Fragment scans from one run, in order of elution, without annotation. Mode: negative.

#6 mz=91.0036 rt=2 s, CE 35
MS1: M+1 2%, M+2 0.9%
# mz, norm. int.
51.785, 100
55.761, 84
61.665, 89
64.660, 88
64.928, 83
67.806, 79
69.922, 79
73.122, 89
73.259, 75

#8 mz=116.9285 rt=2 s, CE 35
# mz, norm. int.
73.029, 6
99.925, 97
116.928, 100

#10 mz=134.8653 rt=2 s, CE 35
# mz, norm. int.
78.958, 1
89.024, 3
92.025, 7
134.865, 100

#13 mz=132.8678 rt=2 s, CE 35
# mz, norm. int.
51.079, 1
71.916, 1
76.089, 1
78.958, 2
88.106, 1
96.969, 2
100.933, 3
115.003, 1
115.920, 3
132.867, 100

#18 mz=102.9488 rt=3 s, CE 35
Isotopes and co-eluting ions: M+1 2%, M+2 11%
# mz, norm. int.
59.158, 94
60.042, 89
64.491, 82
101.233, 100

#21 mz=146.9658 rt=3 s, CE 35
# mz, norm. int.
68.995, 12
79.086, 10
85.052, 8
89.024, 9
102.948, 100
132.866, 8
136.998, 8
146.965, 22

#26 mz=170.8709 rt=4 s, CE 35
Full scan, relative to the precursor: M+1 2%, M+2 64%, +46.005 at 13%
# mz, norm. int.
53.046, 1
102.956, 2
125.873, 5
126.880, 100
170.870, 2

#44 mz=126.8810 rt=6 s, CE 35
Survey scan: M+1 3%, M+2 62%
# mz, norm. int.
50.968, 99
87.072, 96
124.853, 100

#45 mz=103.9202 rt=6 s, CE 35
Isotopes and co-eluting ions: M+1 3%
# mz, norm. int.
53.874, 21
67.154, 27
77.473, 26
82.600, 24
87.925, 28
103.919, 100

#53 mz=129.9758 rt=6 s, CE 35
# mz, norm. int.
56.920, 7
61.988, 100
81.962, 8
88.040, 30
101.999, 9
106.033, 7

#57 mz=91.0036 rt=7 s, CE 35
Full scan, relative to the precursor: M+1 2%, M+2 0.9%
# mz, norm. int.
50.857, 90
71.572, 80
73.423, 91
79.691, 100
82.346, 84
86.625, 97

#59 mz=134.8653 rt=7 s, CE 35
# mz, norm. int.
89.024, 5
89.951, 1
92.025, 7
126.120, 1
134.865, 100

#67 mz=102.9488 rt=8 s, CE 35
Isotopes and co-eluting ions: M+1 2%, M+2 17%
# mz, norm. int.
53.372, 98
54.126, 100
60.281, 97
65.896, 89
69.198, 86
80.055, 89
84.916, 96

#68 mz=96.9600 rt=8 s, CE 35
# mz, norm. int.
78.958, 100
79.957, 31
96.959, 94

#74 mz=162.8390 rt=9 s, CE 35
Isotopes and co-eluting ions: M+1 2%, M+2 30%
# mz, norm. int.
74.908, 2
126.843, 2
162.838, 100

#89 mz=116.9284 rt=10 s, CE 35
# mz, norm. int.
73.029, 5
99.925, 97
116.928, 100

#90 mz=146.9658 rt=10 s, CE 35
# mz, norm. int.
61.988, 100
65.928, 2
74.033, 2
89.024, 2
91.988, 2
100.933, 3
102.948, 17
146.965, 5

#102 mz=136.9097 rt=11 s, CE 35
# mz, norm. int.
57.061, 9
92.919, 28
93.034, 100
129.880, 8

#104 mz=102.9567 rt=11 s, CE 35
# mz, norm. int.
70.173, 52
71.840, 51
74.265, 53
75.008, 100

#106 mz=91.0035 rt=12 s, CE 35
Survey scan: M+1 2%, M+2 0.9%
# mz, norm. int.
50.581, 83
54.296, 84
56.564, 89
56.655, 75
63.309, 80
64.846, 100
72.296, 82

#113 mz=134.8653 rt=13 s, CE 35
# mz, norm. int.
78.068, 1
89.024, 5
92.025, 10
119.867, 1
134.865, 100

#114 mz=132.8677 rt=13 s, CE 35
# mz, norm. int.
71.013, 1
75.008, 2
78.958, 3
95.096, 1
96.969, 4
100.933, 3
108.933, 1
115.003, 2
115.920, 3
132.867, 100

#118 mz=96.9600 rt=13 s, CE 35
# mz, norm. int.
78.958, 100
79.957, 30
96.959, 92

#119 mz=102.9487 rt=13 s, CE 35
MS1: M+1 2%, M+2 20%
# mz, norm. int.
68.803, 55
75.008, 100
86.752, 48
92.857, 48

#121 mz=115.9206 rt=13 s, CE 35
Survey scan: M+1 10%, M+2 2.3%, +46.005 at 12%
# mz, norm. int.
58.982, 17
98.024, 18
99.925, 100
115.920, 88

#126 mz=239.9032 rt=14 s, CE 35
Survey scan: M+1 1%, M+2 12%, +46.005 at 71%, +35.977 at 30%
# mz, norm. int.
52.048, 35
98.880, 32
128.044, 34
133.897, 38
149.907, 77
151.922, 91
167.917, 100

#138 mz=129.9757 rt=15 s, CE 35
# mz, norm. int.
56.077, 8
61.988, 100
88.040, 29

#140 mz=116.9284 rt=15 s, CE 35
# mz, norm. int.
73.029, 5
99.925, 95
116.928, 100

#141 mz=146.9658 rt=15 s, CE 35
# mz, norm. int.
61.988, 100
89.024, 5
100.933, 2
102.948, 15
120.135, 2
146.965, 5

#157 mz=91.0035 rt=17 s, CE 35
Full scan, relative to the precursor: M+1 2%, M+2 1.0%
# mz, norm. int.
62.783, 100
65.376, 94
70.779, 93
74.072, 87
75.925, 96

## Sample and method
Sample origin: Homo sapiens
Acquired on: Thermo Fusion Tribrid Orbitrap
Clinical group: non-IBD control
Material: colon biopsy
Treatment: none (non-IBD control)
Sample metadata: chromatography: Reversed phase; ACQUITY UPLC CSH C18 (100 x 1 mm, 1.7 um); sample source: Biopsy; factor: Control
Title: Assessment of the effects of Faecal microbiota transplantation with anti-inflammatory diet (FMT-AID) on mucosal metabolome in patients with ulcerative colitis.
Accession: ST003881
